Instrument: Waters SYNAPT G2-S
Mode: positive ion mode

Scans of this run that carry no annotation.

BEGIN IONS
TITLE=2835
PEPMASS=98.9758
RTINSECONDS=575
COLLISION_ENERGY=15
87.1903 46
88.8219 100
END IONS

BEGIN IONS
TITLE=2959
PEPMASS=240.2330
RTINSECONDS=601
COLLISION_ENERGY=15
61.9123 12
61.9405 15
67.0762 19
73.9128 18
89.9957 17
99.1190 20
168.0909 17
189.2413 12
221.7561 17
240.2346 100
END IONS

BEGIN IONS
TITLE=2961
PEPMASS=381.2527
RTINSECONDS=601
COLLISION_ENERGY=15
120.0829 42
126.1091 44
136.0583 53
192.0759 67
240.2323 100
282.2415 47
288.2938 58
296.1415 49
367.2248 87
381.2474 56
END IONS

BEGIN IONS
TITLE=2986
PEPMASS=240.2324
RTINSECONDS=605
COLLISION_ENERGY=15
67.0557 11
85.1011 15
130.0692 8
153.0722 9
240.2305 28
240.2363 100
END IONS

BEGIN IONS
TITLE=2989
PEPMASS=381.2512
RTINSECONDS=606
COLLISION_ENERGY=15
56.0625 51
82.8932 32
136.0609 78
148.1111 28
240.2371 100
278.2095 29
344.8971 31
367.2179 21
367.2840 39
381.2553 98
END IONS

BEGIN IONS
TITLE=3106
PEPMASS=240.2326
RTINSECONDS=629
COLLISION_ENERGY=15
79.0409 18
95.0870 16
143.1640 13
146.1019 9
180.8922 10
225.1988 25
226.0847 21
240.2349 100
END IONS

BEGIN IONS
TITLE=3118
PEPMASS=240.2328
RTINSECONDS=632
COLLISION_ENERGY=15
71.0885 9
109.1028 26
114.0354 6
152.0901 5
183.1739 8
195.0880 7
201.1724 7
240.2323 100
END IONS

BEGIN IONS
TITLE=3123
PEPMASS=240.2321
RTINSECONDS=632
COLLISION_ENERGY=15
50.9633 59
73.9979 35
88.9400 48
94.9912 83
100.0722 45
103.9015 47
117.9447 100
133.0392 33
207.8181 71
240.2308 74
END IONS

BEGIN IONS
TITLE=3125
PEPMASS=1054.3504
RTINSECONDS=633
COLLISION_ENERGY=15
136.0618 9
428.0382 37
445.2864 12
446.2919 8
534.5309 6
547.3567 100
548.3597 34
549.3633 13
647.3285 5
1054.3525 67
END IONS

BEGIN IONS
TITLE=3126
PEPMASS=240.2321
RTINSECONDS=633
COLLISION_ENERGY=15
95.0600 46
105.0687 32
152.0329 38
158.0910 58
165.1031 43
212.0955 32
232.2386 100
240.2301 85
END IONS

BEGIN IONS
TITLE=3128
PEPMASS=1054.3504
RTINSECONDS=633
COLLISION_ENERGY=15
136.0634 16
261.1274 4
330.0598 4
428.0354 17
428.0429 9
445.2874 10
547.3571 100
548.3582 35
549.3577 11
1054.3486 46
END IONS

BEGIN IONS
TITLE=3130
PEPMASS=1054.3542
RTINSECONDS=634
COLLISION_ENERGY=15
136.0623 9
330.0609 5
428.0354 25
430.2058 4
445.2948 7
547.3566 100
548.3578 38
549.3539 6
788.9684 4
1054.3540 61
END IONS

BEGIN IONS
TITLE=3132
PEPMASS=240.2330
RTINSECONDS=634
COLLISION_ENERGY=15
67.0545 16
132.8220 19
140.0672 24
153.1019 33
167.1424 21
180.8143 35
180.9563 17
206.1066 16
210.1203 66
240.2303 100
END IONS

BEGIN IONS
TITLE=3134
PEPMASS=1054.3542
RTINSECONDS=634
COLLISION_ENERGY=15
136.0608 9
203.1822 5
261.1245 7
428.0379 33
445.2793 5
445.2899 12
547.3557 100
548.3602 44
549.3569 10
1054.3544 76
END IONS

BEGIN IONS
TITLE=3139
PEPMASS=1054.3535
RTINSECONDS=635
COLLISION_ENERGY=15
136.0615 5
261.1277 5
262.1315 2
410.0274 4
428.0374 16
445.2885 10
446.2914 3
547.3564 100
548.3624 32
1054.3551 40
END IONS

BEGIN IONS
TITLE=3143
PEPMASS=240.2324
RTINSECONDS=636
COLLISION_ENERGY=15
132.0809 90
163.1234 38
167.0749 95
169.9457 56
172.0755 49
181.1311 56
195.1012 44
201.0972 64
240.2342 100
END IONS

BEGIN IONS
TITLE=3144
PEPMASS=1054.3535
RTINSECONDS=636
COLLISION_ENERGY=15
136.0618 10
261.1261 8
428.0361 24
429.0330 3
445.2872 7
547.3560 100
548.3599 46
549.3538 5
549.3636 3
1054.3512 53
END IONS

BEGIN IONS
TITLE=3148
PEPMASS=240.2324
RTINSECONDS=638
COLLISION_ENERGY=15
196.0827 12
200.0737 19
240.2316 100
END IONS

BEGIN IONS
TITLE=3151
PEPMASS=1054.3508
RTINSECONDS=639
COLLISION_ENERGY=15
136.0631 10
261.1190 3
261.1272 7
428.0370 26
445.2886 11
547.3561 100
548.3599 36
549.3641 9
550.3572 2
1054.3518 68
END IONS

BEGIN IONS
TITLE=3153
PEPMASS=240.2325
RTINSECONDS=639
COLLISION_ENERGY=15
67.9201 100
84.9153 44
141.1483 75
156.9765 94
184.2055 75
240.2308 43
END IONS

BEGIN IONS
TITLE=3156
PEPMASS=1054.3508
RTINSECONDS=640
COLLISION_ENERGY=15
136.0619 8
261.1251 6
428.0369 25
445.2896 12
547.3571 100
548.3597 43
549.3500 4
549.3611 6
549.3708 3
1054.3513 53
END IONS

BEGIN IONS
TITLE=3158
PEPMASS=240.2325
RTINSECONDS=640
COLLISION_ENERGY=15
94.0732 59
185.1352 48
188.9849 24
194.0823 75
209.1109 54
212.0637 32
224.1957 49
225.1340 40
240.2304 100
END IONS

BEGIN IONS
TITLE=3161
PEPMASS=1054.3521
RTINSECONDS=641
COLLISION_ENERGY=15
136.0633 10
261.1276 5
428.0370 30
445.2850 12
445.2940 4
547.3563 100
548.3591 40
549.3577 8
549.3716 4
1054.3546 62
END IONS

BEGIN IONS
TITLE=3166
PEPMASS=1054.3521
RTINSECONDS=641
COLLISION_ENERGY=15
136.0614 5
261.1306 4
410.0300 5
428.0370 21
445.2855 13
547.3550 100
548.3613 36
549.3646 5
645.3344 4
1054.3522 56
END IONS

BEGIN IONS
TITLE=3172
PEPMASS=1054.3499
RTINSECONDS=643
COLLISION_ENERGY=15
136.0597 8
136.0634 8
261.1268 5
428.0363 22
445.2834 6
445.2945 7
547.3576 100
548.3573 39
549.3532 6
1054.3514 61
END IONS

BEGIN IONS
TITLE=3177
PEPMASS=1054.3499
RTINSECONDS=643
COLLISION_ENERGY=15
136.0624 8
261.1265 5
428.0359 30
445.2873 12
547.3563 100
548.3586 39
549.3506 7
549.3691 4
645.3346 4
1054.3514 73
END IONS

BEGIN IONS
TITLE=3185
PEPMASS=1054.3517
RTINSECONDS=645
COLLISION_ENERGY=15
136.0631 13
261.1244 5
330.0638 6
428.0356 25
445.2885 11
446.2983 4
547.3551 100
548.3589 36
549.3552 8
1054.3500 65
END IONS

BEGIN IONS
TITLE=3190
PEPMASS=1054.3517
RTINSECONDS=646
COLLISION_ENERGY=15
136.0629 13
410.0228 3
428.0366 17
429.0385 3
445.2883 11
547.3568 100
548.3599 43
549.3578 10
1054.3392 25
1054.3602 30
END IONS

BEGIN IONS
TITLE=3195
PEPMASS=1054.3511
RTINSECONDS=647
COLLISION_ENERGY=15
136.0625 10
261.1255 7
410.0223 5
428.0351 35
445.2896 14
446.2909 7
547.3563 100
548.3578 39
550.3613 6
1054.3474 56
END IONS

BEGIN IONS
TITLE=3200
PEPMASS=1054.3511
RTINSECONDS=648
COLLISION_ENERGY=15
136.0631 10
261.1301 4
410.0254 3
428.0358 32
429.0381 3
445.2876 15
547.3559 100
548.3597 37
549.3616 9
1054.3517 60
END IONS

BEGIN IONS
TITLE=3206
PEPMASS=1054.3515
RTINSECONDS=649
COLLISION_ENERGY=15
136.0626 11
261.1230 4
428.0361 22
445.2799 4
445.2914 9
446.2980 5
547.3563 100
548.3561 28
549.3625 11
1054.3542 54
END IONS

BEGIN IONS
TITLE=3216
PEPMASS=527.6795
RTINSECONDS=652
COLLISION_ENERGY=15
90.0499 48
91.0563 87
136.0624 74
136.0662 34
240.7253 36
261.1235 83
261.1299 100
293.9809 27
320.7859 30
428.0389 74
END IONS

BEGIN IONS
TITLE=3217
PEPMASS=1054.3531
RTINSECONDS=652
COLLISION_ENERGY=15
136.0621 5
261.1259 7
428.0349 27
429.0365 4
445.2870 9
547.3554 100
548.3603 37
549.3611 8
885.6997 3
1054.3538 58
END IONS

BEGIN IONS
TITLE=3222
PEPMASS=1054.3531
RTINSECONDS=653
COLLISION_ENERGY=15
136.0615 10
261.1255 6
428.0379 23
445.2927 7
547.3568 100
548.3502 9
548.3621 30
549.3570 9
1054.3473 37
1054.3672 20
END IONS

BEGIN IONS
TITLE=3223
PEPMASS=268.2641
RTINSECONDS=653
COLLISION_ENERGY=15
81.0708 11
114.9814 9
131.0855 10
194.1212 9
198.0941 9
208.0619 15
210.1890 9
228.1285 12
239.1409 13
268.2663 100
END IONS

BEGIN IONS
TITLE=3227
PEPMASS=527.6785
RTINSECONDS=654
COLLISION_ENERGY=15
91.0564 13
105.0694 9
132.0497 8
136.0627 52
159.0587 23
186.9729 12
210.2409 9
261.1281 100
262.1333 10
428.0392 22
END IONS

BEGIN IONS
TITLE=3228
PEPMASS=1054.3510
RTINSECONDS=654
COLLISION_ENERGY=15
136.0625 10
261.1310 4
330.0584 6
428.0375 26
445.2900 13
531.0396 3
547.3569 100
548.3596 48
549.3592 13
1054.3500 72
END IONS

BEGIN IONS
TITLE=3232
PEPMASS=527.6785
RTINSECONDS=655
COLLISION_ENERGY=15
92.0572 10
93.0728 9
99.0553 9
121.0998 15
136.0626 54
184.0980 10
243.1192 16
261.1269 100
343.0916 9
428.0367 14
END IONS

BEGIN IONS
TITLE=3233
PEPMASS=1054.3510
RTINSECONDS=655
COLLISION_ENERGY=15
136.0625 8
261.1286 3
428.0364 22
428.0500 3
445.2880 7
547.3566 100
548.3588 31
549.3638 8
928.1631 3
1054.3545 48
END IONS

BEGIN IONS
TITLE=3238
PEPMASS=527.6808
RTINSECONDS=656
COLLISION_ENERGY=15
51.9207 36
136.0600 42
136.0636 65
136.1433 25
161.8197 20
223.2656 27
243.1154 35
261.1281 100
485.7873 46
485.9093 23
END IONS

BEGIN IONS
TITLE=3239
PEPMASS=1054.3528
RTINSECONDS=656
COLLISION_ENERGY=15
136.0621 8
198.9065 3
261.1247 5
428.0361 26
445.2894 11
547.3576 100
548.3594 41
549.3436 4
549.3606 5
1054.3501 50
END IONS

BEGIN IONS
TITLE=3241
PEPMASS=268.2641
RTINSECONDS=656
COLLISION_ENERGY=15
91.0543 34
91.0939 30
109.0993 38
121.0750 25
132.0579 73
157.0894 42
162.0924 27
215.1049 34
254.2113 74
268.2625 100
END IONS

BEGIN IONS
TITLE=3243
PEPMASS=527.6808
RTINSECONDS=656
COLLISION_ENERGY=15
91.0550 20
105.0722 13
114.0377 10
118.0724 8
132.0483 9
136.0620 50
261.1267 100
329.0858 10
408.2780 8
410.0268 10
END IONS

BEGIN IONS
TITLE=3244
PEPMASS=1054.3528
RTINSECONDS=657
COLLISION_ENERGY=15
136.0600 3
136.0640 6
261.1269 5
428.0377 23
429.0439 4
445.2883 11
547.3571 100
548.3605 43
549.3576 11
1054.3534 65
END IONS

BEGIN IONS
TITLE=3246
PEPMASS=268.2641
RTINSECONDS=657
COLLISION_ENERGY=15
91.0538 6
95.0841 9
98.9820 9
109.1013 7
125.0023 9
145.1019 16
146.9665 19
212.0860 12
240.2305 6
268.2633 100
END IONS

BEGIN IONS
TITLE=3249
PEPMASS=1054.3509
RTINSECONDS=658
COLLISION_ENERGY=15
136.0622 7
286.0997 5
428.0362 19
445.2912 14
547.3573 100
548.3560 31
548.3669 12
549.3570 10
645.3469 6
1054.3522 57
END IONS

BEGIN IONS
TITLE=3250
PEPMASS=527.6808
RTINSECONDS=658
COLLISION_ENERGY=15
91.0563 16
99.0545 23
136.0634 58
141.0699 24
261.1198 18
261.1273 100
345.2039 16
383.1007 22
428.0355 22
499.7797 16
END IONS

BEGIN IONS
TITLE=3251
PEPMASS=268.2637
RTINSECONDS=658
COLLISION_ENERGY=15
81.9164 14
90.9928 8
160.0737 38
201.9723 10
208.0876 13
210.1839 13
215.1303 23
240.8134 19
254.2466 19
268.2648 100
END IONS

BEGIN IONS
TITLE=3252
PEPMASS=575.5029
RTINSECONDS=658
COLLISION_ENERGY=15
254.0401 7
264.0627 4
264.2686 6
300.1359 5
309.1731 6
375.1469 7
407.1396 5
446.2621 5
560.2805 7
575.5011 100
END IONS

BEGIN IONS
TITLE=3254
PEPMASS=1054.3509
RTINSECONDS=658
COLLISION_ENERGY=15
136.0619 10
330.0634 4
410.0300 4
428.0392 18
445.2878 10
446.2929 4
547.3566 100
548.3599 29
549.3578 21
1054.3517 57
END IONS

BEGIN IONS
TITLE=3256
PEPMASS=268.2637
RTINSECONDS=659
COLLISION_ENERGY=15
108.0934 11
117.0714 6
158.1889 9
160.0889 8
164.1048 14
178.9356 6
218.1512 16
268.2643 100
END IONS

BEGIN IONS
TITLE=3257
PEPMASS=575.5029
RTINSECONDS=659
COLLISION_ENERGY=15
83.0868 7
188.0851 9
315.1945 6
372.3215 6
413.2927 7
437.0680 6
493.2300 5
500.3066 5
507.1948 6
575.5052 100
END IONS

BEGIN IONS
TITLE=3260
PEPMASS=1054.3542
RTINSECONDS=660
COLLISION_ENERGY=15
136.0614 12
261.1244 6
428.0373 21
445.2824 10
547.3569 100
548.3527 14
548.3616 39
549.3575 8
891.1554 6
1054.3591 38
END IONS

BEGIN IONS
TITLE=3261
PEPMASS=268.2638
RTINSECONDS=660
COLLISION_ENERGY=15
143.0322 23
148.9202 15
170.9474 20
205.9500 17
212.1138 23
214.0897 24
221.1671 20
226.2164 21
236.2008 15
268.2629 100
END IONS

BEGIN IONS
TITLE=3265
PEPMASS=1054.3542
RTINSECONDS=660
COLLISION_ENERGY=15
136.0622 8
261.1298 5
428.0393 12
445.2870 11
446.2950 5
547.3569 100
548.3580 35
549.3618 6
550.3579 4
1054.3542 61
END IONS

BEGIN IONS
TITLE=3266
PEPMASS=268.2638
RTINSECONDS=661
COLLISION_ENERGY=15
143.0873 19
172.0744 18
186.1534 20
188.1208 27
196.1115 27
196.2068 20
201.0827 24
211.1539 23
244.2080 27
268.2631 100
END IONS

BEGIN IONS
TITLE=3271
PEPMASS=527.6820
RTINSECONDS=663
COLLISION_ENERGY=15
67.0550 12
114.0395 13
136.0622 65
137.0641 23
142.0867 18
261.1308 100
263.1171 15
327.1705 15
345.1368 17
428.0351 22
END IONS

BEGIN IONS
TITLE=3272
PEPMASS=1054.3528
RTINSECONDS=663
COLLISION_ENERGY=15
136.0622 14
261.1259 8
330.0590 6
428.0381 24
429.0401 6
445.2886 7
547.3577 100
548.3588 46
549.3557 10
1054.3528 58
END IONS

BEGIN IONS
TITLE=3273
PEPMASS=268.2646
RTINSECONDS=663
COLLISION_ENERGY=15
93.0715 14
112.0744 21
123.0793 22
127.0411 26
142.0795 20
182.0273 15
229.1111 28
243.1235 19
254.2518 31
268.2637 100
END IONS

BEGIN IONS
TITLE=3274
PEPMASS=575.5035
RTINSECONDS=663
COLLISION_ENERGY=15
69.0700 8
109.1005 9
121.1028 5
248.2500 8
257.2462 5
429.3073 4
437.1871 9
445.0582 4
561.5032 4
575.5028 100
END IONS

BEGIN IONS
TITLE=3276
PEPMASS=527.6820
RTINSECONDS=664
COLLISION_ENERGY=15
80.0569 10
119.0372 11
136.0626 100
142.0856 13
213.1657 18
243.1181 12
261.1263 82
269.1373 11
330.0628 25
427.8289 10
END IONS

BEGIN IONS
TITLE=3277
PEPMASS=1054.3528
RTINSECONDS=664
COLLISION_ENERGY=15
136.0626 16
261.1282 6
410.0201 4
428.0351 34
445.2881 13
547.3548 100
548.3621 38
549.3572 8
779.3124 7
1054.3441 42
END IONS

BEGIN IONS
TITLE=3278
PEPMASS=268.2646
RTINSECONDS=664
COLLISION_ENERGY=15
83.0620 21
147.0817 13
178.9663 15
195.1091 23
237.1036 18
239.1392 12
253.1846 42
268.2625 100
END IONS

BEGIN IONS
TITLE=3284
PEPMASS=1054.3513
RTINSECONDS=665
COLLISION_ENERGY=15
136.0621 14
136.0663 6
261.1266 7
428.0374 21
445.2834 6
445.2960 7
547.3564 100
548.3616 33
549.3540 10
1054.3506 65
END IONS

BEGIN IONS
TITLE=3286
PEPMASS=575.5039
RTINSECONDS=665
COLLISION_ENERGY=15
123.0823 4
133.1042 7
282.7177 6
291.2628 4
454.8400 7
465.2751 6
473.6809 4
521.2139 5
559.4427 5
575.5028 100
END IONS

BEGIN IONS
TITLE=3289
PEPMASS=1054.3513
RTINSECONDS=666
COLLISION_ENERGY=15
136.0632 8
261.1241 6
428.0362 31
445.2913 16
446.2902 5
450.0259 4
547.3571 100
548.3608 24
549.3525 7
1054.3521 46
END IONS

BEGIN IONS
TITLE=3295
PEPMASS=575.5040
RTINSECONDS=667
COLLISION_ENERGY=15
81.0713 6
133.1028 7
199.1383 5
263.2316 6
271.7645 8
274.0898 5
403.2220 6
426.2467 6
492.8017 5
575.5055 100
END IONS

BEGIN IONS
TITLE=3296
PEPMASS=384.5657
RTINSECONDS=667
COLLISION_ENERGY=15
136.0605 76
141.0679 51
152.1108 46
197.0741 62
216.8197 44
273.0768 100
282.2454 38
284.2253 84
311.2073 40
331.9068 63
END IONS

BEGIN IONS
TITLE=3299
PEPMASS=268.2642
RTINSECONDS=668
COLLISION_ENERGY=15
107.0602 50
118.8820 19
120.9837 27
154.1233 35
157.0731 20
190.0473 30
205.1010 24
226.1220 24
250.1095 48
268.2658 100
END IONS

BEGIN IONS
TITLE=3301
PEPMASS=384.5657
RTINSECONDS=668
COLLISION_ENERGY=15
107.0857 31
115.0894 54
136.0607 100
184.0992 23
192.0444 26
282.2481 38
284.2565 17
346.1449 31
366.2951 32
367.2304 19
END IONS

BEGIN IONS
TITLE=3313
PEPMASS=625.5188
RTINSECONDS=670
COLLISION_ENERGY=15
81.0704 12
95.1269 8
135.1194 14
189.1673 7
339.2923 23
341.3055 32
342.3117 9
496.3576 9
563.1554 13
625.5218 100
END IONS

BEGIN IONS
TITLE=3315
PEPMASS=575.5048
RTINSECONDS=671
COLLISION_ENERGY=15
55.9095 13
96.0460 14
125.0935 13
175.1481 15
199.0259 15
253.1473 14
263.7408 12
306.6839 14
448.1693 16
575.5033 100
END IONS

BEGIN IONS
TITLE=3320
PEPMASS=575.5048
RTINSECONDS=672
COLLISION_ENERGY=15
82.0761 12
105.8735 5
139.0772 6
148.1187 4
204.1220 4
299.2488 5
431.2222 5
492.3213 8
558.3486 5
575.5017 100
END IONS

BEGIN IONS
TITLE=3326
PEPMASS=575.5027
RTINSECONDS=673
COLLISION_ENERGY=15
110.1238 10
231.8463 10
250.9606 9
295.2875 12
448.0848 11
459.5000 10
486.7202 13
530.4202 10
558.6132 14
575.5030 100
END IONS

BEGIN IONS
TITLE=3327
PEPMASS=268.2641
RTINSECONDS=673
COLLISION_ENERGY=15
105.0730 13
163.0565 10
175.1507 23
181.0633 12
181.1011 11
183.1148 22
191.1547 13
213.1174 12
252.9453 11
268.2628 100
END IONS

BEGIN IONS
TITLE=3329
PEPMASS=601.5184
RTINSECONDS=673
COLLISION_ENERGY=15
91.0543 8
163.1471 10
175.1499 9
263.2323 11
371.2257 8
436.8952 10
508.7157 10
568.0520 17
583.3797 16
601.5162 100
END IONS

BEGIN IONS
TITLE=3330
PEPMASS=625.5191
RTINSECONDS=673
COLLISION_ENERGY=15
91.0540 16
144.0906 16
145.0998 13
176.0783 18
267.0719 14
339.2858 20
341.3055 45
342.3087 14
606.0078 18
625.5150 100
END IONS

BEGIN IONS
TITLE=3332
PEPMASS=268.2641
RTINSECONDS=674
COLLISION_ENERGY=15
115.0548 11
123.1169 20
167.0746 8
168.1761 15
170.0752 8
184.9985 10
218.1806 31
225.2284 9
233.1667 17
268.2633 100
END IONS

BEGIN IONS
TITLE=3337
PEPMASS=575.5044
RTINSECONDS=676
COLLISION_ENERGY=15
149.1356 8
222.8077 9
339.2462 8
342.2025 8
452.7265 9
466.1794 12
469.5544 8
510.7125 10
557.1068 8
575.5045 100
END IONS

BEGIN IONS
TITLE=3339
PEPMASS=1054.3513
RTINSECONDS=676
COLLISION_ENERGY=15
136.0625 26
330.0619 8
428.0372 40
445.2857 17
454.1803 7
547.3571 95
548.3604 54
549.3541 8
700.8236 7
1054.3484 100
END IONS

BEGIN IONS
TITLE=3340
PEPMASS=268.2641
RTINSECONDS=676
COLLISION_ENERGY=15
109.1012 22
157.1014 20
159.1176 11
190.0866 12
208.1482 10
211.1865 13
213.1383 12
214.2504 30
268.2656 100
END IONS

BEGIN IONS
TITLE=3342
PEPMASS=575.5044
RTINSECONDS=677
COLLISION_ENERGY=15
93.0699 9
95.0853 10
105.0700 17
109.1030 11
239.2326 8
245.2310 15
349.2157 8
357.2159 7
557.3065 8
575.5012 100
END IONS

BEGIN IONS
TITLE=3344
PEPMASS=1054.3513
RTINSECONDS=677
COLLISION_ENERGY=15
136.0621 9
330.0608 7
391.4014 7
428.0385 38
445.2953 5
547.3558 100
548.3610 30
549.3730 7
645.3408 7
1054.3534 44
END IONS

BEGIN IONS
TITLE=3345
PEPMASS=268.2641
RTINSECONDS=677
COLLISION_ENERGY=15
96.0915 24
109.1011 20
121.0906 15
133.1053 14
140.1099 56
152.0833 29
185.1349 21
227.1382 26
229.1103 17
268.2614 100
END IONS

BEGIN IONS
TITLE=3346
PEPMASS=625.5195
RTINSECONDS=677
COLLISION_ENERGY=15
81.0723 11
126.0618 10
145.1013 12
169.1035 9
339.2901 22
340.2957 10
341.3053 66
342.3115 15
348.0500 16
625.5181 100
END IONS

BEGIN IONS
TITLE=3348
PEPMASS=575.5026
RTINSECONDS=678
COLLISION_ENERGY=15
55.9287 18
149.9362 26
152.9858 20
419.6683 28
495.1120 23
506.5370 35
513.3514 18
514.4104 20
575.4940 32
575.5077 100
END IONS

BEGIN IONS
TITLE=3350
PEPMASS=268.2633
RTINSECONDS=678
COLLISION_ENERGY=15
85.0280 66
136.0468 30
192.0530 98
242.1482 100
268.2598 60
END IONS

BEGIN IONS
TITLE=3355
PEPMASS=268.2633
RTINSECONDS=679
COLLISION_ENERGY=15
96.0853 11
109.1020 28
126.0531 60
128.0630 11
170.0709 16
181.1361 11
268.2663 100
END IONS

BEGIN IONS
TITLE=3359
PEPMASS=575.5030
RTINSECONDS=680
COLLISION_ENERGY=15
92.8684 7
132.1014 6
149.1692 7
234.9380 8
415.6997 6
446.1246 9
487.4838 6
560.7392 7
568.5941 8
575.5035 100
END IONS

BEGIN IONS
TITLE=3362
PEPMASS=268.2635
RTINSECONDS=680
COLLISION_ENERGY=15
98.0601 10
137.0961 7
172.1210 11
195.1031 12
196.1210 12
197.1201 10
214.1343 15
215.1259 21
252.1410 8
268.2664 100
END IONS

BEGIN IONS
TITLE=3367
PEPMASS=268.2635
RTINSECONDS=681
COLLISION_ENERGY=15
147.0913 4
149.0818 8
159.1183 4
172.1068 9
173.0945 7
183.1193 5
230.0725 4
234.1381 8
253.1934 5
268.2637 100
END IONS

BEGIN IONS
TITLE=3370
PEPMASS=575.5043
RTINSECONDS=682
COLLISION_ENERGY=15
93.0716 20
194.1702 14
222.8544 10
291.1398 22
339.4115 10
383.2509 11
447.2880 10
530.5760 11
573.1973 10
575.5044 100
END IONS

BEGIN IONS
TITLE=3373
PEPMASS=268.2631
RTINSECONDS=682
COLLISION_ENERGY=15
78.8897 20
92.8751 17
108.0567 66
114.9810 37
149.0901 18
159.0708 46
172.0465 31
177.8715 37
207.8584 21
268.2656 100
END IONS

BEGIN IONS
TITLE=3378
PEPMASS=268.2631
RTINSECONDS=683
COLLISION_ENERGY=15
133.1028 13
145.0997 14
155.0611 9
166.9308 17
181.0981 12
181.1040 17
210.1811 11
225.0972 13
227.1283 22
268.2651 100
END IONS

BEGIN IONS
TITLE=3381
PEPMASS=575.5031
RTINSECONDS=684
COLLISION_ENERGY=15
124.0048 7
129.0204 6
240.9763 8
313.3550 7
352.7597 6
369.8954 9
378.2244 7
466.9171 9
527.7611 9
575.5040 100
END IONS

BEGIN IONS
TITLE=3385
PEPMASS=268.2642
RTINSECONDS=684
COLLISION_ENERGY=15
95.0872 17
121.0870 36
147.0645 27
206.1931 17
213.1644 17
214.1357 23
226.1069 29
251.1797 13
252.1149 13
268.2658 100
END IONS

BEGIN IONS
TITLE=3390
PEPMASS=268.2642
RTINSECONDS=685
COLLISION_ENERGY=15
105.0698 51
109.0756 58
122.0325 51
135.0946 82
138.1088 63
147.1200 58
178.1089 70
246.9578 53
254.1281 82
268.2629 100
END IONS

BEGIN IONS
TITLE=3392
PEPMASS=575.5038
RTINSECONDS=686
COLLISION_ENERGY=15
95.0864 7
107.0866 6
116.9849 7
150.9533 7
366.3475 8
371.1350 6
451.1943 6
485.3148 8
528.8560 7
575.5015 100
END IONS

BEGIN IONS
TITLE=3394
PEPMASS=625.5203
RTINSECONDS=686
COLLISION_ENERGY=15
105.0719 7
133.1011 12
171.1272 7
261.1320 7
339.2841 10
339.2958 19
340.2937 7
341.3070 19
527.3821 7
625.5198 100
END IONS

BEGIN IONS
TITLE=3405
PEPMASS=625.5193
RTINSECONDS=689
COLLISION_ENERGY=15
91.0550 14
119.0859 11
135.1154 8
161.0958 9
193.8146 7
339.2921 29
340.2936 10
341.3038 38
560.7169 8
625.5194 100
END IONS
